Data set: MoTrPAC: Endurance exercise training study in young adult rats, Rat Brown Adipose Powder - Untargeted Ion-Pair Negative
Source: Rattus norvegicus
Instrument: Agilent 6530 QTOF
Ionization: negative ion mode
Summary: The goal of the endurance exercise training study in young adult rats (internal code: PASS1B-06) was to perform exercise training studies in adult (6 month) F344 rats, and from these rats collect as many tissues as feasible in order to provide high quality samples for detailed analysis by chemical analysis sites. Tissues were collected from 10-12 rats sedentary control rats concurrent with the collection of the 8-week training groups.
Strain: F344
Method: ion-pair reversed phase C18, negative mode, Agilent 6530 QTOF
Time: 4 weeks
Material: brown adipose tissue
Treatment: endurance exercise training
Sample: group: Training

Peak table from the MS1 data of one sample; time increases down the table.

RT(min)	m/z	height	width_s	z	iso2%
9.78	457.016	8.3e3	5	-	-
9.78	928.061	7.2e3	4	1	-
9.78	543.083	6.7e3	4	-	-
9.78	697.147	4.3e3	14	-	-
9.78	849.030	3.7e3	5	-	-
9.78	1185.091	3.5e3	5	1	31
9.78	369.277	3.4e3	9	-	-
9.78	381.987	3.1e3	5	-	-
9.78	119.036	2.6e3	5	-	-
9.78	950.048	2.6e3	3	-	-
9.78	124.008	2.5e3	4	-	-
9.79	1100.165	9.0e3	4	1	-
9.79	379.072	6.5e3	5	1	-
9.79	554.090	6.3e3	4	1	-
9.79	715.187	5.7e3	4	-	-
9.79	765.054	5.0e3	4	-	-
9.79	195.993	3.5e3	5	-	-
9.79	1122.145	2.6e3	4	-	-
9.79	282.955	2.3e3	4	-	-
9.81	477.040	4.2e3	5	1	-
9.81	1198.132	3.2e3	4	-	-
9.81	709.112	2.5e3	6	1	23
9.81	694.955	2.4e3	4	-	-
9.83	1057.953	7.1e3	4	-	-
9.83	670.049	4.6e3	5	1	-
9.83	575.007	4.3e3	4	-	-
9.83	216.910	3.2e3	4	-	-
9.83	692.031	3.0e3	8	-	-
9.84	194.928	1.2e4	6	-	-
9.84	1001.985	4.6e3	5	-	-
9.86	904.016	6.4e3	5	1	-
9.86	760.070	4.1e3	5	-	-
9.86	1022.213	3.8e3	5	1	-
9.86	800.033	3.0e3	5	-	-
9.88	806.050	7.9e3	5	1	-
9.89	662.102	7.8e3	7	1	-
9.89	771.077	6.6e3	5	1	-
9.89	1026.095	6.5e3	5	1	-
9.89	540.054	4.2e3	8	-	-
9.89	725.098	3.8e3	6	1	-
9.89	749.095	2.3e3	6	-	-
9.89	768.101	2.3e3	6	1	-
9.91	523.990	9.9e3	6	1	-
9.91	1129.097	3.7e3	4	1	-
9.91	1189.116	3.7e3	5	1	-
9.91	545.973	3.5e3	7	-	-
9.93	1145.166	7.9e3	5	1	14
9.93	1135.110	7.3e3	6	1	23
9.93	788.000	7.2e3	6	1	-
9.93	1169.098	3.7e3	8	1	24
9.93	1089.131	3.5e3	6	1	-
9.93	912.075	2.9e3	6	1	-
9.93	1157.093	2.7e3	5	-	-
9.93	360.971	2.6e3	6	-	-
9.93	973.003	2.5e3	6	-	-
9.93	934.056	2.4e3	5	-	-
9.94	441.042	4.0e3	6	-	-
9.94	679.039	3.9e3	7	1	-
9.94	1193.050	3.8e3	4	1	-
9.94	773.085	3.6e3	7	1	-
9.94	969.098	2.7e3	6	-	-
9.94	905.963	2.5e3	4	1	-
9.96	532.982	1.1e4	7	1	-
9.96	897.015	1.1e4	6	1	11
9.96	1043.072	6.6e3	5	1	-
9.96	918.997	4.9e3	6	1	-
9.96	530.007	4.1e3	6	-	-
9.96	891.003	3.6e3	6	1	-
9.96	526.967	3.5e3	6	-	-
9.96	1167.149	3.2e3	6	1	-
9.96	1065.056	2.4e3	5	1	-
9.98	780.034	7.8e3	5	1	-
9.98	553.902	2.4e3	6	-	-
9.98	339.079	2.3e3	6	-	-
9.99	376.119	6.4e3	5	-	-
9.99	353.005	6.3e3	6	-	-
9.99	617.960	3.2e3	8	1	-
9.99	802.016	3.1e3	5	-	-
10.01	640.031	6.2e3	5	1	-
10.03	405.029	4.6e3	4	-	-
10.03	275.997	4.1e3	6	-	-
10.03	405.073	3.9e3	6	-	-
10.03	609.129	3.8e3	10	1	-
10.03	297.980	3.1e3	6	-	-
10.03	662.013	2.9e3	5	-	-
10.04	805.145	1.1e4	6	1	19
10.04	298.070	6.5e3	6	-	-
10.04	827.129	2.5e3	6	1	-
10.04	213.002	2.3e3	7	-	-
10.06	1089.187	1.2e4	6	1	23
10.06	1111.168	6.9e3	6	1	32
10.06	790.038	3.3e3	5	-	-
10.06	788.037	2.5e3	5	-	-
10.06	789.039	2.4e3	5	-	-
10.08	389.079	8.4e3	6	-	-
10.08	720.144	3.2e3	8	1	-
10.08	1133.149	2.8e3	7	1	27
10.09	706.122	9.4e3	7	1	17
10.09	604.106	5.6e3	7	-	-
10.09	791.099	3.7e3	6	1	-
10.09	940.223	2.5e3	7	-	-
10.09	769.116	2.3e3	8	1	-
10.13	938.195	7.7e3	6	1	-
10.13	605.134	5.1e3	4	1	-
10.13	141.017	2.7e3	22	-	-
10.13	457.604	2.5e3	7	2	-
10.14	443.124	3.2e3	4	-	-
10.14	803.839	3.1e3	13	1	-
10.16	871.229	2.3e3	6	1	-
10.19	964.228	6.1e3	6	1	-
10.19	644.147	4.1e3	7	1	-
10.19	484.077	3.2e3	6	-	-
10.19	540.075	3.2e3	8	-	-
10.21	338.989	5.4e3	6	-	-
10.24	124.984	5.7e3	24	-	-
10.24	467.182	3.9e3	7	-	-
10.26	130.945	3.0e3	20	-	-
10.27	726.171	3.2e3	5	1	16
10.27	772.160	2.6e3	6	1	24
10.29	448.004	3.9e3	6	-	-
10.29	661.073	3.1e3	9	1	-
10.31	422.087	1.3e4	6	1	-
10.31	444.069	3.6e3	6	-	-
10.32	326.194	4.4e3	27	-	-
10.32	443.251	2.5e3	9	-	-
10.39	521.983	1.1e4	41	-	-
10.39	345.135	6.4e3	6	1	-
10.39	711.110	3.2e3	6	1	-
10.39	311.049	2.4e3	5	-	-
10.41	289.068	3.3e3	5	-	-
10.41	271.058	2.5e3	5	-	-
10.42	285.073	1.1e4	5	1	-
10.42	325.065	9.0e3	5	1	-
10.42	388.061	3.9e3	5	-	-
10.42	225.927	3.8e3	21	-	-
10.42	620.083	3.5e3	5	1	-
10.42	410.044	3.2e3	6	-	-
10.42	495.021	2.4e3	5	-	-
10.44	971.201	3.2e3	6	1	31
10.44	653.155	2.5e3	4	1	-
10.51	493.106	3.7e3	7	-	-
10.52	172.992	4.8e3	5	-	-
10.52	571.854	3.7e3	8	-	-
10.52	231.944	2.5e3	8	-	-
10.54	462.066	6.0e3	6	1	-
10.54	401.898	3.5e3	9	-	-
10.54	443.065	3.3e3	4	-	-
10.54	484.048	3.2e3	7	-	-
10.56	515.089	1.2e4	6	1	-
10.56	600.067	7.0e3	5	1	-
10.56	798.237	6.0e3	4	1	-
10.56	685.045	4.0e3	6	-	-
10.56	486.876	3.9e3	8	-	-
10.56	883.213	3.6e3	4	1	-
10.56	795.261	3.6e3	4	1	-
10.56	509.141	3.5e3	6	1	-
10.56	896.093	3.4e3	6	-	-
10.56	512.115	3.4e3	6	1	-
10.56	874.112	3.2e3	7	-	-
10.56	594.050	3.0e3	5	-	-
10.56	628.934	2.9e3	11	-	-
10.56	1081.382	2.6e3	4	-	-
10.57	634.930	5.8e3	9	-	-
10.57	316.921	3.7e3	12	-	-
10.59	612.948	1.0e4	9	1	-
10.59	719.907	5.8e3	9	1	-
10.59	528.100	3.6e3	4	-	-
10.59	804.885	3.4e3	8	-	-
10.59	543.965	3.3e3	23	-	-
10.59	656.832	2.5e3	9	-	-
10.59	889.863	2.4e3	8	-	-
10.59	589.921	2.4e3	11	-	-
10.61	465.108	3.8e3	5	-	-
10.61	991.113	2.9e3	4	-	-
10.62	347.150	7.6e3	5	-	-
10.62	792.947	7.2e3	5	1	-
10.62	1151.968	6.9e3	6	1	-
10.62	877.924	4.9e3	5	-	-
10.62	701.952	4.3e3	5	1	-
10.62	1173.952	3.0e3	4	1	-
10.62	786.930	2.9e3	5	-	-
10.62	698.984	2.9e3	5	-	-
10.62	1145.973	2.6e3	6	-	-
10.62	962.900	2.3e3	5	-	-
10.64	1108.006	1.1e4	5	1	13
10.64	1086.022	9.5e3	6	1	15
10.64	1129.987	8.8e3	5	1	-
10.64	679.969	5.1e3	6	-	-
10.64	678.954	3.1e3	6	-	-
10.64	1123.996	2.8e3	5	1	-
10.64	1084.977	2.5e3	5	-	-
10.64	1062.995	2.3e3	5	-	-
10.67	793.101	9.9e3	5	1	-
10.67	878.078	4.3e3	5	-	-
10.67	1193.138	3.4e3	6	1	-
10.69	832.100	5.0e3	8	1	-
10.71	882.121	2.3e3	7	1	-
10.72	828.112	4.1e3	6	1	-
10.72	904.104	2.7e3	7	-	-
10.74	593.020	9.2e3	6	1	-
10.74	885.092	3.8e3	6	1	-
10.74	909.663	2.3e3	6	2	-
10.74	884.076	2.3e3	6	-	-
10.77	621.038	1.3e4	8	1	6
10.77	976.087	5.7e3	8	1	-
10.77	1061.063	3.5e3	6	1	-
10.77	627.120	3.1e3	5	-	-
10.79	1035.172	6.8e3	8	1	21
10.79	934.190	3.1e3	6	1	-
10.81	782.134	6.5e3	7	-	-
10.81	504.943	4.0e3	8	-	-
10.82	146.966	7.5e3	7	-	-
10.82	660.014	4.1e3	6	-	-
10.86	417.119	4.0e3	7	-	-
10.87	755.075	6.3e3	6	1	-
10.87	776.109	5.4e3	7	1	-
10.87	719.906	4.7e3	7	-	-
10.87	750.132	2.6e3	10	1	-
10.89	851.042	3.7e3	4	-	-
10.91	713.169	6.3e3	5	1	17
10.91	989.958	2.4e3	13	-	-
10.92	628.913	4.8e3	12	-	-
10.92	1094.896	3.5e3	11	1	18
10.94	1072.914	6.9e3	8	1	17
10.94	1068.905	6.4e3	8	1	64
10.94	625.939	3.2e3	11	-	-
10.94	938.023	2.5e3	10	1	-
10.94	587.978	2.4e3	10	-	-
10.96	606.931	1.2e4	8	1	10
10.96	521.008	7.0e3	7	-	-
10.96	621.921	5.7e3	8	-	-
10.96	561.909	5.4e3	10	1	36
10.96	624.905	4.5e3	15	-	-
10.96	623.925	2.7e3	6	-	-
10.96	1028.002	2.6e3	8	-	-
10.96	1028.983	2.4e3	9	1	-
10.97	1159.041	1.1e4	6	1	17
10.97	771.948	6.2e3	6	-	-
10.97	835.041	5.3e3	7	1	-
10.97	264.953	2.6e3	8	-	-
10.99	558.900	6.9e3	14	1	-
10.99	674.029	6.4e3	7	1	-
10.99	1181.022	5.8e3	6	1	18
10.99	549.952	4.0e3	14	1	-
10.99	590.943	3.7e3	17	-	-
10.99	907.094	3.6e3	7	1	21
11.01	1078.929	6.8e3	12	1	16
11.01	739.202	3.7e3	15	1	16
11.01	1087.878	3.3e3	9	1	25
11.04	748.115	9.4e3	6	1	-
11.04	634.930	6.4e3	10	1	9
11.04	1100.912	3.4e3	9	1	-
11.04	613.949	3.1e3	16	1	-
11.04	697.924	3.1e3	8	1	-
11.04	824.180	2.6e3	11	1	-
11.04	1122.893	2.5e3	7	1	-
11.04	346.056	2.4e3	23	-	-
11.06	719.907	5.3e3	12	1	9
11.06	804.885	3.8e3	12	-	-
11.07	462.191	8.5e3	11	1	-
11.07	889.864	3.0e3	11	-	-
11.14	1051.947	3.1e3	4	-	-
11.14	772.178	2.9e3	5	1	-
11.16	401.899	3.1e3	13	-	-
11.16	486.876	2.6e3	13	-	-
11.17	749.926	3.6e3	12	1	19
11.19	187.007	4.5e3	5	-	-
11.19	656.832	2.7e3	12	-	-
11.21	194.989	5.6e3	8	-	-
11.21	571.854	3.2e3	12	-	-
11.21	590.960	2.5e3	13	-	-
11.22	132.924	1.2e4	10	-	-
11.22	800.146	1.2e4	5	1	9
11.22	100.934	6.7e3	9	-	-
11.22	115.921	6.5e3	10	-	-
11.22	395.149	4.6e3	8	1	-
11.22	131.944	4.4e3	10	-	-
11.22	823.128	4.3e3	6	1	-
11.22	161.914	3.9e3	8	1	-
11.22	241.011	3.6e3	6	-	-
11.22	116.928	3.3e3	11	-	-
11.22	822.126	3.0e3	4	-	-
11.22	741.809	2.7e3	12	-	-
11.24	1042.221	1.0e4	6	1	21
11.24	951.135	4.8e3	6	1	21
11.24	126.989	3.9e3	9	-	-
11.24	1064.205	3.3e3	4	1	-
11.24	967.119	2.5e3	6	1	-
11.24	99.926	2.5e3	11	-	-
11.24	379.297	2.3e3	10	-	-
11.26	1146.069	7.6e3	7	1	23
11.26	945.134	6.5e3	5	1	18
11.26	63.993	6.1e3	9	-	-
11.26	62.988	3.6e3	9	-	-
11.26	112.986	2.4e3	9	-	-
11.26	128.950	2.3e3	12	-	-
11.27	1137.121	1.1e4	6	1	24
11.27	1159.103	6.6e3	7	1	23
11.27	561.541	5.8e3	7	2	-
11.27	185.029	3.1e3	5	-	-
11.29	226.995	4.0e3	8	-	-
11.29	1131.105	3.3e3	7	1	41
11.29	1171.780	2.9e3	5	2	-
11.29	1090.152	2.6e3	5	1	-
11.31	1097.633	7.8e3	6	2	-
11.31	1104.150	4.6e3	6	2	-
11.31	1108.627	3.7e3	7	2	-
11.31	1121.154	3.3e3	6	1	-
11.31	125.984	2.3e3	11	-	-
11.32	546.077	9.4e3	7	2	-
11.32	1127.096	6.3e3	8	1	48
11.36	1014.153	8.8e3	7	1	27
11.36	940.624	8.4e3	5	2	-
11.36	951.614	2.6e3	7	-	-
11.37	382.551	7.3e3	6	2	-
11.37	945.101	3.3e3	4	2	-
11.37	866.031	2.6e3	6	-	-
11.39	1171.646	1.3e4	5	1	12
11.39	1172.146	8.7e3	6	2	-
11.39	999.320	6.4e3	8	1	18
11.39	867.047	5.1e3	6	1	-
11.39	804.058	2.3e3	6	-	-
11.41	852.143	9.6e3	5	1	11
11.41	1182.635	9.5e3	5	2	-
11.41	798.096	3.2e3	7	-	-
11.41	889.031	2.7e3	8	1	-
11.41	957.272	2.7e3	8	1	-
11.41	886.061	2.4e3	8	1	-
11.42	1193.628	5.2e3	6	2	-
11.42	799.083	2.7e3	7	2	-
11.44	1056.331	2.6e3	4	-	-
11.46	1065.001	6.0e3	5	1	-
11.46	1149.979	3.3e3	5	1	-
11.47	402.297	5.7e3	9	1	-
11.47	399.322	5.5e3	9	1	-
11.47	549.168	3.6e3	5	-	-
11.47	685.133	3.4e3	5	2	-
11.47	339.301	3.3e3	8	1	-
11.47	560.274	3.2e3	4	-	-
11.47	612.947	2.5e3	24	-	-
11.49	1107.012	3.7e3	6	1	-
11.51	937.058	1.1e4	6	1	12
11.51	852.091	1.1e4	6	1	16
11.51	915.076	1.0e4	6	1	16
11.51	1022.035	6.6e3	6	1	17
11.51	780.122	3.9e3	6	1	-
11.51	432.182	3.8e3	6	1	-
11.51	1191.990	2.7e3	8	1	-
11.51	471.157	2.5e3	5	-	-
11.52	1055.347	5.1e3	5	1	-
11.52	427.131	2.3e3	6	-	-
11.54	372.214	1.3e4	7	1	-
11.54	366.265	1.1e4	6	1	-
11.56	369.240	2.8e3	6	1	-
11.56	836.148	2.6e3	8	1	-
11.56	927.121	2.4e3	7	1	22
11.57	818.012	8.5e3	7	2	-
11.57	395.149	3.5e3	30	-	-
11.59	866.157	9.9e3	7	1	14
11.59	116.929	3.6e3	13	-	-
11.59	849.508	2.7e3	5	1	-
11.62	888.139	2.5e3	6	-	-
11.64	226.996	2.7e3	9	-	-
11.66	560.591	6.6e3	7	2	-
11.66	1166.151	5.5e3	7	1	28
11.66	343.261	2.3e3	7	-	-
11.67	168.990	5.5e3	5	-	-
11.67	1188.132	4.0e3	6	1	21
11.69	477.185	7.3e3	5	1	-
11.72	316.921	6.3e3	39	-	-
11.74	784.149	7.6e3	6	1	11
11.74	1104.177	3.0e3	5	1	-
11.76	357.313	3.1e3	9	-	-
11.77	756.183	5.9e3	7	1	-
11.77	161.914	3.7e3	43	-	-
11.79	201.023	1.0e4	5	1	-
11.80	485.335	2.7e3	10	1	-
11.84	822.134	8.6e3	6	1	13
11.84	259.001	2.3e3	14	-	-
11.85	339.302	1.0e4	8	1	-
11.92	244.986	5.4e3	11	-	-
11.95	864.179	2.9e3	8	1	-
11.97	343.260	4.5e3	8	1	-
11.99	180.990	2.6e3	12	-	-
12.02	401.899	6.3e3	33	-	-
12.04	996.742	5.1e3	19	-	-
12.04	357.312	3.6e3	8	-	-
12.04	880.175	2.5e3	8	-	-
12.05	486.876	9.3e3	34	-	-
12.05	656.831	7.2e3	30	-	-
12.05	741.809	6.6e3	32	-	-
12.05	826.786	5.6e3	28	-	-
12.05	1081.721	4.1e3	18	-	-
12.05	1166.698	3.1e3	19	-	-
12.07	571.854	8.3e3	29	-	-
12.07	911.764	5.4e3	25	-	-
12.10	432.272	6.9e3	8	1	-
12.10	305.022	2.4e3	43	-	-
12.12	143.992	3.3e3	7	-	-
12.12	141.018	3.1e3	15	-	-
